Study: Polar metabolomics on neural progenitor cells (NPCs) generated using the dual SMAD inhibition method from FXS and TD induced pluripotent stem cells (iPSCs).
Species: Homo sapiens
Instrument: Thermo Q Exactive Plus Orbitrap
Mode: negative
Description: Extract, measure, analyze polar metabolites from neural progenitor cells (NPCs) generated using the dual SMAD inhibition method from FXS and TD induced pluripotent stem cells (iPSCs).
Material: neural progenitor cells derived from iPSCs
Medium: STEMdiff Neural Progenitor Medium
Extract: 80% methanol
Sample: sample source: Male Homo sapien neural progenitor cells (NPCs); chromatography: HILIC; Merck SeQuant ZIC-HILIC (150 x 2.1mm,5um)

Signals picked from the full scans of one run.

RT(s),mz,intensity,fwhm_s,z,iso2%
893,202.073,1.5e6,105,-,-
893,177.077,1.5e6,118,-,-
893,173.046,1.4e6,102,-,-
893,172.062,1.4e6,95,-,-
893,146.035,1.4e6,20,-,-
893,144.056,1.2e6,132,-,-
893,150.030,1.2e6,84,-,-
916,106.040,3.4e7,10,-,-
922,83.024,1.0e7,7,1,-
922,122.035,6.2e6,22,-,-
922,91.029,6.1e6,66,1,2
922,148.051,5.3e6,105,1,-
922,136.051,4.9e6,65,1,-
922,134.035,4.4e6,43,-,-
922,92.024,4.1e6,125,1,22
922,163.062,4.1e6,127,1,-
922,82.028,3.9e6,20,1,7
922,121.051,3.4e6,131,-,-
922,120.056,3.1e6,55,-,-
922,107.024,3.0e6,104,1,3
922,108.019,2.9e6,19,1,-
922,124.050,2.7e6,127,-,-
922,93.008,2.5e6,19,-,-
922,110.035,2.5e6,20,-,-
922,98.023,2.5e6,132,-,-
922,95.024,2.4e6,19,-,-
922,125.034,2.4e6,7,-,-
922,149.046,2.1e6,20,-,-
922,111.019,1.9e6,7,-,-
922,186.078,1.8e6,131,-,-
922,94.003,1.6e6,6,-,-
922,152.046,1.4e6,72,-,-
922,123.019,1.3e6,79,-,-
922,140.045,1.3e6,7,-,-
922,166.061,1.2e6,115,-,-
922,138.030,1.2e6,20,-,-
922,120.019,1.1e6,19,-,-
930,106.040,1.8e7,6,-,-
940,106.040,2.3e7,16,-,-
940,91.029,4.4e6,17,-,-
956,106.040,1.4e7,4,-,-
984,106.040,2.6e7,6,-,-
